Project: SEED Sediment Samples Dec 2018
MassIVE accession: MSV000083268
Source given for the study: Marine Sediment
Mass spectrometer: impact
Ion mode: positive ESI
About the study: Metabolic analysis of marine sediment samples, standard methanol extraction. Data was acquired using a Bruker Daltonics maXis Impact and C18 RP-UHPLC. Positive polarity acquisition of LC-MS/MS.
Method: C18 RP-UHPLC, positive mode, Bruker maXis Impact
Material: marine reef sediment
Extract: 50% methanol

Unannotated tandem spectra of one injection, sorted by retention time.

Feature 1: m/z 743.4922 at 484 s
743.492, 100

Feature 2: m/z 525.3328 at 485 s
525.333, 100 / 523.360, 56
283.263, 4 / 284.265, 1

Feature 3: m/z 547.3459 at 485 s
547.344, 100 / 216.922, 10
545.400, 10 / 90.977, 7
80.948, 5

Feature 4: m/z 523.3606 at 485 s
523.361, 100 / 283.263, 17
243.118, 4

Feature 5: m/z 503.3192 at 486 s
503.319, 100 / 283.264, 3
284.270, 1 / 129.960, 1
501.367, 1 / 128.953, 1
158.960, 1 / 264.928, 1

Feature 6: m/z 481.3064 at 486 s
481.306, 100 / 479.334, 9
283.263, 6 / 284.271, 1
216.925, 1

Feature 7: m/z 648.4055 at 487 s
648.405, 100 / 307.264, 16
200.949, 5 / 158.964, 4
216.926, 4 / 309.275, 4
646.888, 3

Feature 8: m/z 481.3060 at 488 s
481.305, 100 / 479.338, 13
283.263, 6 / 216.920, 3

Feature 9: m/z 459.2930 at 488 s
459.292, 100 / 283.261, 6
457.299, 4 / 457.353, 4

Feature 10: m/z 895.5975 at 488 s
895.597, 100 / 226.949, 1
158.961, 1

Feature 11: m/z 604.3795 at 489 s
604.379, 100 / 200.952, 3
309.278, 3 / 602.352, 1
602.875, 1 / 140.066, 1
216.923, 1 / 128.952, 1

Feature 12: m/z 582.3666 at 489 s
582.366, 100 / 309.278, 3
310.282, 1

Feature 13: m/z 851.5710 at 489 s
851.571, 100 / 659.295, 1

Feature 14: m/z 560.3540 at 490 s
560.353, 100 / 309.276, 3

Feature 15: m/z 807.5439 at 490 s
807.545, 100

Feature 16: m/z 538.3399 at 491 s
538.339, 100 / 309.278, 3
200.952, 1 / 310.282, 1

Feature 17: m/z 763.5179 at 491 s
763.518, 100

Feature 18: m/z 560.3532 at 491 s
560.352, 100 / 558.338, 3
309.278, 3 / 158.963, 1
226.946, 1 / 133.084, 1
310.290, 1 / 227.953, 1

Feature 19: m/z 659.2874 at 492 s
659.287, 100 / 656.432, 4
200.956, 4 / 190.922, 4
158.963, 4 / 657.364, 4
216.925, 4

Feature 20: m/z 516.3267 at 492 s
516.327, 100 / 309.278, 3
310.281, 1

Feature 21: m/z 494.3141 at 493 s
494.313, 100 / 309.276, 4
310.283, 1

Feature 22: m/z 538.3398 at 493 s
538.338, 100 / 200.951, 30
216.922, 11 / 536.332, 7
256.262, 6 / 519.392, 5
536.832, 5 / 196.864, 4

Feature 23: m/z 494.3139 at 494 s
494.313, 100 / 158.965, 3
309.277, 2

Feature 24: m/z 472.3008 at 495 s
472.300, 100 / 200.953, 6
309.276, 5 / 128.952, 2

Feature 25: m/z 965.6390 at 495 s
965.639, 100 / 226.951, 7
962.604, 2 / 878.598, 2
556.878, 2 / 420.900, 2
200.950, 2 / 430.914, 2
488.884, 2 / 961.603, 2

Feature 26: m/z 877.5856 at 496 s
877.586, 100

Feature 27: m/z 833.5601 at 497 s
833.560, 100

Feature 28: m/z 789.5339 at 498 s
789.534, 100

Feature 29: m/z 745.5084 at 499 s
745.508, 100

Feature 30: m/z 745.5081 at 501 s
745.508, 100 / 200.952, 2
743.967, 1 / 743.462, 1
336.926, 1 / 404.912, 1
216.924, 1
